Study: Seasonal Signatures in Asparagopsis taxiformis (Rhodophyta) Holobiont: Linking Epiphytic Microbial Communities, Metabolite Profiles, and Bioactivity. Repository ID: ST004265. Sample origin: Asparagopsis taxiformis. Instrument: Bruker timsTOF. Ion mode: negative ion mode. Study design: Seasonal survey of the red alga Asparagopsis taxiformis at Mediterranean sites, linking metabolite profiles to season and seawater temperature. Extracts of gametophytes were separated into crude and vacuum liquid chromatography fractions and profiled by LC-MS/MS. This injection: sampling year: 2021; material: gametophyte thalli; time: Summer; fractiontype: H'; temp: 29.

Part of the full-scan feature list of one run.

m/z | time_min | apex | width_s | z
242.8730 | 12.06 | 3.1e3 | 14 | -
239.8712 | 12.06 | 2.8e3 | 15 | -
236.8700 | 12.06 | 2.6e3 | 16 | -
498.8185 | 12.06 | 1.4e3 | 18 | -
162.8933 | 12.08 | 3.6e3 | 21 | -
164.8953 | 12.08 | 1.9e3 | 9 | -
416.8415 | 12.11 | 3.3e3 | 38 | -
160.8926 | 12.11 | 2.8e3 | 15 | -
156.8948 | 12.11 | 2.2e3 | 19 | -
362.8899 | 12.11 | 1.9e3 | 18 | -
256.9265 | 12.11 | 1.3e3 | 11 | -
158.8928 | 12.11 | 1.3e3 | 12 | -
428.8604 | 12.13 | 2.1e3 | 24 | -
322.8977 | 12.13 | 2.0e3 | 13 | -
166.9573 | 12.13 | 1.7e3 | 35 | -
646.7844 | 12.13 | 1.2e3 | 11 | -
556.7965 | 12.13 | 1.2e3 | 9 | -
216.9340 | 12.15 | 2.4e3 | 17 | -
246.9422 | 12.17 | 1.9e3 | 36 | -
562.7990 | 12.17 | 1.5e3 | 24 | -
284.8673 | 12.19 | 3.0e3 | 36 | -
456.8341 | 12.19 | 2.7e3 | 31 | -
458.8264 | 12.19 | 2.6e3 | 35 | -
408.8548 | 12.19 | 1.6e3 | 17 | -
184.9677 | 12.19 | 1.5e3 | 22 | -
559.8154 | 12.19 | 1.2e3 | 13 | -
226.8302 | 12.21 | 3.6e3 | 66 | -
824.7239 | 12.21 | 2.6e3 | 23 | -
456.8035 | 12.21 | 2.5e3 | 35 | -
540.8206 | 12.21 | 2.0e3 | 30 | -
534.8173 | 12.21 | 1.5e3 | 17 | -
162.9600 | 12.23 | 3.9e3 | 51 | -
468.8527 | 12.23 | 1.1e3 | 9 | -
390.8315 | 12.25 | 2.5e3 | 39 | -
718.7595 | 12.25 | 2.1e3 | 24 | -
373.8854 | 12.25 | 1.4e3 | 13 | -
395.8503 | 12.25 | 1.2e3 | 11 | -
434.8549 | 12.27 | 3.0e3 | 41 | -
368.8840 | 12.27 | 1.7e3 | 31 | -
632.7921 | 12.27 | 1.6e3 | 11 | -
496.7959 | 12.27 | 1.6e3 | 25 | -
350.8695 | 12.28 | 3.3e3 | 45 | -
192.9114 | 12.28 | 2.6e3 | 58 | -
384.8762 | 12.28 | 2.1e3 | 23 | -
428.8360 | 12.28 | 1.4e3 | 14 | -
546.8245 | 12.30 | 3.1e3 | 27 | -
417.8614 | 12.30 | 1.6e3 | 18 | -
580.8119 | 12.30 | 1.6e3 | 24 | -
204.9705 | 12.30 | 1.5e3 | 27 | -
376.9063 | 12.32 | 2.9e3 | 36 | -
310.9349 | 12.32 | 2.2e3 | 40 | -
640.7819 | 12.32 | 1.4e3 | 22 | -
350.8391 | 12.34 | 2.5e3 | 36 | -
156.9210 | 12.34 | 2.1e3 | 46 | -
375.8543 | 12.34 | 2.0e3 | 19 | -
522.8049 | 12.34 | 1.5e3 | 28 | -
474.8473 | 12.34 | 1.5e3 | 28 | -
335.8994 | 12.34 | 1.4e3 | 12 | -
410.8623 | 12.34 | 1.2e3 | 9 | -
310.8775 | 12.35 | 2.5e3 | 40 | -
416.8986 | 12.35 | 2.0e3 | 37 | -
273.8830 | 12.35 | 1.6e3 | 38 | -
564.7908 | 12.35 | 1.5e3 | 20 | -
244.9057 | 12.37 | 2.4e3 | 56 | -
436.8436 | 12.39 | 2.4e3 | 37 | -
270.9424 | 12.42 | 2.1e3 | 56 | -
142.9961 | 12.44 | 1.3e3 | 20 | -
476.8359 | 12.47 | 1.4e3 | 26 | -
142.9956 | 12.54 | 1.1e3 | 4 | -
264.9084 | 12.58 | 2.9e3 | 93 | -
370.8724 | 12.58 | 2.6e3 | 46 | -
198.9365 | 12.61 | 1.4e3 | 47 | -
224.9158 | 12.65 | 2.7e3 | 86 | -
304.9011 | 12.65 | 1.6e3 | 45 | -
330.8800 | 12.66 | 1.7e3 | 34 | -
394.8508 | 12.68 | 1.3e3 | 19 | -
220.9153 | 12.75 | 1.2e3 | 10 | -
255.2331 | 12.77 | 1.5e3 | 7 | -
204.9705 | 12.80 | 1.2e3 | 12 | -
310.8776 | 12.95 | 1.3e3 | 7 | -
176.9357 | 12.99 | 2.0e3 | 40 | -
273.8835 | 12.99 | 1.6e3 | 28 | -
260.8924 | 13.02 | 1.6e3 | 39 | -
172.9579 | 13.07 | 1.8e3 | 41 | -
352.8616 | 13.09 | 1.3e3 | 8 | -
154.9474 | 13.12 | 2.0e3 | 42 | -
255.2331 | 13.23 | 1.3e3 | 25 | -
217.0032 | 13.24 | 2.3e3 | 50 | -
143.9154 | 13.38 | 1.3e3 | 9 | -
255.2329 | 13.45 | 1.3e3 | 9 | -
420.1871 | 13.52 | 1.9e3 | 4 | -
134.9731 | 13.52 | 1.2e3 | 11 | -
222.9150 | 13.54 | 2.8e3 | 51 | -
310.9347 | 13.54 | 1.5e3 | 14 | -
328.8803 | 13.55 | 2.4e3 | 78 | -
350.8697 | 13.57 | 2.2e3 | 55 | -
394.8510 | 13.59 | 2.5e3 | 45 | -
204.9709 | 13.59 | 1.6e3 | 14 | -
204.9132 | 13.61 | 2.9e3 | 53 | -
310.8777 | 13.61 | 2.1e3 | 47 | -
